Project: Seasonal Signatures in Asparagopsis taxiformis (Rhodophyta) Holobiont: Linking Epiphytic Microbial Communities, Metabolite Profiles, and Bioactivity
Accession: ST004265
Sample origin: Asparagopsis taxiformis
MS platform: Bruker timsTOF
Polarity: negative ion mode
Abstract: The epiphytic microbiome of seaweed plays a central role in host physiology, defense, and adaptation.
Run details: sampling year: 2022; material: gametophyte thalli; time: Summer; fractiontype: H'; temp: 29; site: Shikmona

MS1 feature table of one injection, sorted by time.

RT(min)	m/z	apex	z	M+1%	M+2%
10.86	446.2421	1.4e3	-	-	-
10.86	554.3627	1.4e3	-	-	-
10.86	669.4073	1.3e3	-	-	-
10.86	421.2813	1.3e3	-	-	-
10.86	847.6379	1.2e3	-	-	-
10.89	763.5146	3.5e3	-	-	-
10.89	466.3332	3.2e3	-	-	-
10.89	845.6369	3.1e3	-	-	-
10.89	656.3082	2.1e3	-	-	-
10.89	383.1750	2.0e3	-	-	-
10.89	863.5898	1.7e3	-	-	-
10.89	828.5412	1.5e3	-	-	-
10.92	299.0452	3.4e3	-	-	-
10.92	773.6334	2.0e3	-	-	-
10.92	654.6047	2.0e3	-	-	-
10.92	755.5290	1.7e3	-	-	-
10.92	487.2690	1.6e3	-	-	-
10.92	757.5239	1.5e3	-	-	-
10.92	295.2650	1.4e3	-	-	-
10.95	479.3052	3.4e3	1	44	-
10.95	755.5670	3.1e3	1	51	-
10.95	578.4795	3.0e3	-	-	-
10.95	715.4196	2.6e3	-	-	-
10.95	515.2820	2.2e3	-	-	-
10.95	569.2827	2.1e3	-	-	-
10.95	237.0989	2.1e3	-	-	-
10.95	606.4488	1.6e3	-	-	-
10.95	795.5231	1.3e3	-	-	-
10.95	702.9530	1.2e3	-	-	-
10.98	709.4903	2.9e3	-	-	-
10.98	550.3856	2.9e3	-	-	-
10.98	365.2189	2.8e3	-	-	-
10.98	311.1178	2.4e3	-	-	-
10.98	846.6394	2.3e3	-	-	-
10.98	284.2614	2.2e3	-	-	-
10.98	673.5648	2.1e3	-	-	-
10.98	253.0939	1.9e3	-	-	-
10.98	731.4398	1.7e3	-	-	-
10.98	198.8402	1.7e3	-	-	-
10.98	451.4519	1.3e3	-	-	-
11.01	741.4804	3.1e3	-	-	-
11.01	170.8452	3.0e3	-	-	-
11.01	279.8131	2.4e3	-	-	-
11.01	669.3009	2.4e3	-	-	-
11.01	916.7281	2.1e3	-	-	-
11.01	189.8743	2.0e3	-	-	-
11.01	131.9446	1.9e3	-	-	-
11.01	199.1706	1.8e3	-	-	-
11.01	121.0296	1.7e3	-	-	-
11.01	688.4199	1.2e3	-	-	-
11.04	485.2716	3.0e3	-	-	-
11.04	391.3585	2.8e3	-	-	-
11.04	598.5418	2.3e3	-	-	-
11.04	807.4805	1.8e3	-	-	-
11.04	688.4851	1.4e3	-	-	-
11.04	779.5759	1.4e3	-	-	-
11.04	145.0332	1.3e3	-	-	-
11.07	141.0171	3.3e3	-	-	-
11.07	196.8430	2.5e3	-	-	-
11.07	531.3733	1.9e3	-	-	-
11.07	710.4947	1.4e3	-	-	-
11.07	873.4564	1.4e3	-	-	-
11.07	421.1495	1.2e3	-	-	-
11.10	611.3858	2.6e3	1	44	-
11.10	101.9243	2.1e3	-	-	-
11.10	731.6276	1.8e3	-	-	-
11.10	132.9235	1.7e3	-	-	-
11.10	691.5192	1.7e3	-	-	-
11.10	124.9245	1.6e3	-	-	-
11.10	290.7765	1.5e3	-	-	-
11.10	670.3014	1.4e3	-	-	-
11.12	174.8412	3.4e3	-	-	-
11.12	830.6916	3.3e3	-	-	-
11.12	127.0015	2.1e3	-	-	-
11.12	239.0943	1.5e3	-	-	-
11.12	774.6362	1.5e3	-	-	-
11.12	778.4860	1.3e3	-	-	-
11.12	688.9524	1.2e3	-	-	-
11.12	824.6486	1.2e3	-	-	-
11.12	689.2672	1.2e3	-	-	-
11.15	616.4794	2.3e3	-	-	-
11.15	144.9649	2.2e3	-	-	-
11.15	919.4438	1.9e3	-	-	-
11.15	302.9881	1.2e3	-	-	-
11.18	556.4585	3.3e3	-	-	-
11.18	420.8427	2.5e3	-	-	-
11.18	171.1031	1.6e3	-	-	-
11.18	688.9830	1.4e3	-	-	-
11.18	464.8687	1.4e3	-	-	-
11.20	759.6178	2.9e3	1	70	-
11.20	602.4636	2.5e3	-	-	-
11.20	799.5578	2.2e3	-	-	-
11.20	959.4962	2.1e3	-	-	-
11.20	674.3949	1.5e3	-	-	-
11.20	299.2598	1.2e3	-	-	-
11.22	973.5114	2.3e3	1	50	-
11.22	126.9217	1.5e3	-	-	-
11.22	949.4662	1.5e3	-	-	-
11.25	608.4896	3.4e3	1	46	-
11.25	448.3796	3.2e3	-	-	-
11.25	841.4811	1.4e3	-	-	-
11.27	326.2707	2.4e3	-	-	-
11.27	536.2944	1.5e3	-	-	-
11.29	496.2819	3.3e3	-	-	-
11.29	694.3910	2.6e3	-	-	-
11.29	405.0370	2.1e3	-	-	-
11.29	666.3023	1.5e3	-	-	-
11.31	449.8634	2.7e3	2	60	-
11.31	391.0211	2.4e3	-	-	-
11.31	556.3010	2.2e3	-	-	-
11.31	332.2945	1.4e3	-	-	-
11.33	899.5737	3.3e3	-	-	-
11.35	479.8741	3.0e3	2	61	-
11.35	913.5870	2.8e3	-	-	-
11.37	298.2386	2.1e3	-	-	-
11.47	973.5660	2.6e3	1	56	-
11.47	720.2952	2.1e3	-	-	-
11.49	983.5938	3.4e3	1	57	-
11.49	937.5888	2.0e3	-	-	-
11.49	197.9017	1.8e3	-	-	-
11.54	199.8976	2.6e3	-	-	-
11.56	356.8484	3.0e3	-	-	-
11.57	237.9162	2.1e3	-	-	-
11.57	376.8564	1.7e3	-	-	-
11.57	239.9120	1.6e3	-	-	-
11.57	411.2574	1.4e3	-	-	-
11.57	144.9651	1.3e3	-	-	-
11.60	176.9495	2.9e3	-	-	-
11.62	378.8517	1.6e3	-	-	-
11.64	320.8812	3.2e3	-	-	-
11.67	298.8793	2.3e3	-	-	-
11.67	156.9433	1.8e3	-	-	-
11.67	440.8139	1.3e3	-	-	-
11.67	176.8845	1.2e3	-	-	-
11.69	217.8542	3.4e3	-	-	-
11.69	436.8211	3.4e3	1	35	76
11.69	240.9083	3.1e3	-	-	-
11.69	202.8910	3.0e3	-	-	-
11.69	154.9475	2.3e3	-	-	-
11.69	280.8677	2.1e3	-	-	-
11.69	300.8755	2.1e3	-	-	-
11.69	382.8413	1.9e3	-	-	-
11.69	160.9349	1.5e3	-	-	-
11.69	214.8592	1.3e3	-	-	-
11.69	338.7615	1.2e3	-	-	-
11.71	100.9680	3.2e3	-	-	-
11.71	279.8713	2.7e3	-	-	-
11.71	420.9725	2.4e3	-	-	-
11.71	420.8073	1.7e3	-	-	-
11.73	174.8875	3.5e3	-	-	-
11.73	199.8511	1.7e3	-	-	-
11.73	358.8443	1.7e3	-	-	-
11.75	178.8444	2.5e3	-	-	-
11.75	121.0295	1.6e3	-	-	-
11.75	227.8307	1.6e3	-	-	-
11.77	180.8422	1.9e3	-	-	-
11.77	138.8904	1.4e3	-	-	-
11.79	294.8314	2.0e3	-	-	-
11.84	196.8693	3.2e3	-	-	-
11.90	180.9264	1.9e3	-	-	-
11.91	288.8886	1.8e3	-	-	-
11.93	118.9519	1.6e3	-	-	-
11.95	408.7990	1.5e3	-	-	-
11.97	429.2136	2.3e3	-	-	-
11.97	342.8269	1.5e3	-	-	-
11.99	458.8275	1.9e3	-	-	-
11.99	188.9055	1.8e3	-	-	-
12.01	300.8106	1.6e3	-	-	-
12.01	116.9725	1.5e3	-	-	-
12.01	248.8955	1.3e3	-	-	-
12.03	242.8737	2.0e3	-	-	-
12.03	340.8006	1.5e3	-	-	-
12.03	160.8927	1.5e3	-	-	-
12.04	237.8714	2.8e3	-	-	-
12.04	234.8726	2.4e3	-	-	-
12.06	392.8553	3.1e3	-	-	-
12.06	238.8704	2.8e3	-	-	-
12.06	260.8502	1.3e3	-	-	-
12.08	156.8949	1.8e3	-	-	-
12.08	239.8715	1.7e3	-	-	-
12.08	159.8941	1.7e3	-	-	-
12.10	162.8935	2.3e3	-	-	-
12.12	132.9236	1.5e3	-	-	-
12.12	236.8705	1.5e3	-	-	-
12.14	238.8359	1.4e3	-	-	-
12.14	428.8615	1.4e3	-	-	-
12.14	184.9680	1.2e3	-	-	-
12.16	246.9429	2.0e3	-	-	-
12.16	273.8836	1.5e3	-	-	-
12.17	824.7252	2.6e3	-	-	-
12.17	192.9117	2.6e3	-	-	-
12.17	456.8348	2.5e3	-	-	-
12.17	368.8494	2.0e3	-	-	-
12.19	496.7962	3.0e3	-	-	-
12.19	270.9427	2.3e3	-	-	-
12.19	718.7616	2.0e3	-	-	-
12.21	416.8421	3.2e3	-	-	-
12.21	310.8782	2.5e3	-	-	-
12.21	562.7689	1.9e3	-	-	-
12.21	522.8072	1.8e3	-	-	-
